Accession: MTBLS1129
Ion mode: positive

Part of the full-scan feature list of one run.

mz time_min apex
736.830 3.61 1.0e4
998.504 3.61 5.5e3
149.059 3.62 1.3e4
236.168 3.62 5.3e3
295.048 3.62 3.8e3
650.332 3.62 9.5e3
233.202 3.63 1.1e4
312.152 3.63 3.8e3
392.188 3.64 6.4e3
745.420 3.64 1.2e4
756.339 3.64 8.3e3
873.418 3.64 6.3e3
475.161 3.64 5.6e3
895.401 3.64 5.0e3
768.419 3.64 4.2e3
448.200 3.64 4.2e3
788.929 3.65 5.7e3
596.313 3.65 3.8e3
788.679 3.65 3.8e3
566.754 3.69 6.8e3
657.175 3.69 5.8e3
558.770 3.69 5.5e3
657.012 3.70 7.6e3
788.211 3.70 6.2e3
378.171 3.70 4.1e3
656.844 3.71 7.2e3
788.010 3.71 5.9e3
788.413 3.71 5.2e3
788.609 3.71 4.2e3
837.816 3.72 7.0e3
818.843 3.72 6.3e3
272.933 3.73 8.6e3
257.975 3.74 5.6e3
953.500 3.74 4.0e3
337.227 3.75 1.9e4
931.521 3.75 1.6e4
485.240 3.75 1.3e4
466.267 3.75 3.9e3
326.083 3.76 5.2e3
264.121 3.76 4.7e3
910.928 3.77 5.6e3
914.098 3.78 3.9e3
855.408 3.80 8.0e3
524.693 3.80 5.3e3
839.446 3.81 4.4e3
657.826 3.83 7.1e3
758.568 3.83 1.6e4
676.798 3.83 9.9e3
677.543 3.83 6.2e3
780.549 3.83 6.2e3
846.424 3.83 4.2e3
678.737 3.83 3.8e3
732.553 3.83 3.7e3
608.750 3.84 6.2e3
677.746 3.84 4.0e3
583.297 3.84 5.5e3
677.147 3.84 4.2e3
637.380 3.84 4.1e3
239.966 3.86 9.5e3
398.761 3.86 4.3e3
185.022 3.87 4.9e3
257.975 3.88 5.7e3
774.390 3.89 3.9e3
784.582 3.91 6.1e3
571.055 3.92 5.3e3
570.805 3.92 4.2e3
650.552 3.93 7.2e3
650.751 3.93 6.9e3
542.464 3.93 4.8e3
542.296 3.93 4.6e3
812.933 3.93 4.5e3
636.344 3.93 4.1e3
782.565 3.93 6.6e3
650.952 3.93 5.0e3
650.349 3.93 4.5e3
282.907 3.93 4.0e3
636.545 3.93 3.7e3
399.770 3.94 4.2e3
810.593 3.94 3.8e3
786.598 3.96 7.4e3
760.583 3.96 1.5e4
288.218 3.96 7.4e3
761.587 3.98 6.1e3
980.252 3.98 3.9e3
712.610 3.98 5.0e3
592.563 3.99 5.7e3
712.357 3.99 5.3e3
592.812 3.99 7.1e3
790.079 3.99 3.8e3
727.025 4.00 4.9e3
695.635 4.01 1.7e4
556.710 4.01 1.6e4
556.910 4.01 1.3e4
695.383 4.01 1.2e4
556.511 4.01 1.0e4
557.110 4.01 8.2e3
927.173 4.01 6.1e3
545.771 4.01 4.4e3
273.955 4.01 9.8e3
151.035 4.01 7.4e3
